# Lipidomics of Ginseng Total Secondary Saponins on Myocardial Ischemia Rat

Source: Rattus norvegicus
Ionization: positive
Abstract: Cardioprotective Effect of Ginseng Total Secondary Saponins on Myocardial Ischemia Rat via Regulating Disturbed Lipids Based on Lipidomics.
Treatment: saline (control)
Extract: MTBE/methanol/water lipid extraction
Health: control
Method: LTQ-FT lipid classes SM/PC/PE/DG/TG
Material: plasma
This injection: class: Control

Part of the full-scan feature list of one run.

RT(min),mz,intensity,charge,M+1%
21.91,703.500,2.6e3,-,-
21.95,809.586,2.3e3,-,-
21.95,679.489,2.1e3,-,-
22.00,441.189,2.4e3,-,-
22.00,810.626,2.2e3,-,-
22.13,810.627,2.5e3,-,-
22.16,848.772,1.8e3,-,-
22.20,898.787,3.7e3,-,-
22.21,426.218,2.8e3,-,-
22.23,894.754,3.0e3,-,-
22.35,922.786,3.1e3,-,-
22.38,679.490,2.3e3,-,-
22.40,787.603,3.0e3,-,-
22.46,834.600,3.7e3,-,-
22.51,815.491,3.5e3,-,-
22.60,622.577,2.8e3,-,-
22.66,810.626,3.4e3,-,-
22.76,454.293,2.8e3,-,-
22.81,703.499,3.2e3,-,-
22.90,783.572,3.5e3,-,-
22.90,403.232,2.7e3,-,-
22.93,622.576,3.2e3,-,-
22.93,897.772,2.6e3,-,-
22.96,426.218,2.8e3,-,-
23.03,923.791,2.9e3,-,-
23.05,921.774,3.9e3,-,-
23.08,808.585,2.7e3,-,-
23.16,834.600,3.0e3,-,-
23.23,815.492,2.8e3,-,-
23.25,794.602,4.0e3,-,-
23.26,622.576,3.0e3,-,-
23.26,589.413,2.5e3,-,-
23.26,703.500,2.3e3,-,-
23.30,787.603,3.6e3,-,-
23.31,594.161,2.3e3,-,-
23.45,589.413,2.8e3,-,-
23.46,815.491,2.6e3,-,-
23.53,898.787,3.3e3,-,-
23.53,923.791,2.8e3,-,-
23.56,403.233,2.7e3,-,-
23.56,808.585,2.6e3,-,-
23.56,811.627,1.5e3,-,-
23.58,679.489,1.9e3,-,-
23.61,894.754,2.5e3,-,-
23.63,697.541,1.1e3,-,-
23.65,834.601,3.8e3,-,-
23.65,441.189,3.2e3,-,-
23.78,760.586,3.0e3,-,-
